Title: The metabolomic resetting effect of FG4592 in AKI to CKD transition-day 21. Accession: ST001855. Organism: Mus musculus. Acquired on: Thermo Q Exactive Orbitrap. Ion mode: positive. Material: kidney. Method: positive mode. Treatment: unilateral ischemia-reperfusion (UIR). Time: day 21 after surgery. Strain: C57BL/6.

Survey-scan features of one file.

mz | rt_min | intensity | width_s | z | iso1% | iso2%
342.3 | 13.92 | 3.1e5 | 21 | - | - | -
385.3 | 13.92 | 2.9e5 | 12 | - | - | -
374.3 | 13.92 | 2.6e5 | 17 | - | - | -
356.4 | 13.92 | 2.4e5 | 12 | - | - | -
167.1 | 13.92 | 2.2e5 | 39 | - | - | -
761.6 | 13.92 | 2.1e5 | 29 | - | - | -
780.6 | 13.92 | 2.0e5 | 10 | - | - | -
822.6 | 13.92 | 1.9e5 | 40 | - | - | -
104.1 | 13.94 | 2.8e6 | 20 | - | - | -
299.3 | 13.94 | 2.3e6 | 6 | - | - | -
297.2 | 13.94 | 1.6e6 | 32 | - | - | -
156.0 | 13.94 | 1.1e6 | 9 | - | - | -
281.2 | 13.94 | 1.0e6 | 6 | - | - | -
175.1 | 13.94 | 7.3e5 | 8 | - | - | -
149.1 | 13.94 | 5.8e5 | 6 | - | - | -
144.1 | 13.94 | 4.8e5 | 40 | - | - | -
744.6 | 13.94 | 4.1e5 | 34 | 1 | 57 | -
814.6 | 13.94 | 4.0e5 | 32 | 1 | 57 | -
270.3 | 13.94 | 3.5e5 | 11 | - | - | -
339.3 | 13.94 | 3.0e5 | 9 | - | - | -
852.6 | 13.94 | 2.8e5 | 18 | - | - | -
680.5 | 13.94 | 2.6e5 | 13 | - | - | -
182.0 | 13.94 | 2.4e5 | 20 | - | - | -
100.1 | 13.94 | 2.4e5 | 17 | - | - | -
781.6 | 13.94 | 2.1e5 | 23 | - | - | -
732.6 | 13.94 | 1.9e5 | 27 | - | - | -
720.6 | 13.94 | 1.8e5 | 6 | - | - | -
135.1 | 13.94 | 1.8e5 | 22 | - | - | -
110.1 | 13.94 | 1.7e5 | 17 | - | - | -
118.1 | 13.97 | 3.0e6 | 6 | 1 | 7 | -
145.0 | 13.97 | 2.8e6 | 58 | 1 | 8 | -
478.3 | 13.97 | 2.3e6 | 9 | - | - | -
331.3 | 13.97 | 2.2e6 | 6 | - | - | -
158.1 | 13.97 | 1.2e6 | 6 | - | - | -
296.2 | 13.97 | 1.1e6 | 27 | - | - | -
87.0 | 13.97 | 1.0e6 | 33 | - | - | -
361.3 | 13.97 | 9.1e5 | 6 | - | - | -
524.3 | 13.97 | 9.1e5 | 6 | - | - | -
253.2 | 13.97 | 7.9e5 | 11 | - | - | -
193.1 | 13.97 | 6.9e5 | 8 | - | - | -
788.6 | 13.97 | 6.7e5 | 37 | - | - | -
742.5 | 13.97 | 6.3e5 | 33 | - | - | -
885.6 | 13.97 | 6.3e5 | 32 | - | - | -
708.5 | 13.97 | 5.6e5 | 20 | 1 | 51 | -
87.1 | 13.97 | 4.4e5 | 12 | - | - | -
130.2 | 13.97 | 3.4e5 | 13 | - | - | -
183.1 | 13.97 | 3.2e5 | 6 | - | - | -
578.5 | 13.97 | 2.6e5 | 9 | - | - | -
770.6 | 13.97 | 2.6e5 | 30 | - | - | -
281.2 | 13.97 | 2.4e5 | 30 | - | - | -
354.4 | 13.97 | 2.4e5 | 12 | - | - | -
583.4 | 13.97 | 2.1e5 | 10 | - | - | -
337.3 | 13.97 | 2.0e5 | 6 | - | - | -
140.1 | 13.97 | 2.0e5 | 15 | - | - | -
592.7 | 13.97 | 1.9e5 | 12 | - | - | -
903.6 | 13.97 | 1.9e5 | 15 | - | - | -
824.6 | 13.97 | 1.8e5 | 23 | - | - | -
142.1 | 13.97 | 1.7e5 | 64 | - | - | -
155.1 | 13.97 | 1.6e5 | 23 | - | - | -
813.7 | 14.00 | 2.6e6 | 43 | 1 | 49 | 9
516.5 | 14.00 | 1.1e6 | 18 | 1 | 46 | -
772.5 | 14.00 | 1.1e6 | 33 | - | - | -
702.6 | 14.00 | 8.9e5 | 32 | - | - | -
141.1 | 14.00 | 5.9e5 | 18 | - | - | -
87.0 | 14.00 | 4.7e5 | 33 | - | - | -
112.1 | 14.00 | 4.0e5 | 6 | - | - | -
664.5 | 14.00 | 2.9e5 | 17 | - | - | -
228.2 | 14.00 | 2.8e5 | 8 | - | - | -
655.3 | 14.00 | 2.6e5 | 12 | - | - | -
345.3 | 14.00 | 2.5e5 | 6 | - | - | -
774.6 | 14.00 | 2.5e5 | 17 | - | - | -
160.1 | 14.00 | 2.2e5 | 10 | - | - | -
342.8 | 14.00 | 1.9e5 | 15 | - | - | -
203.2 | 14.00 | 1.8e5 | 13 | - | - | -
832.5 | 14.00 | 1.7e5 | 9 | - | - | -
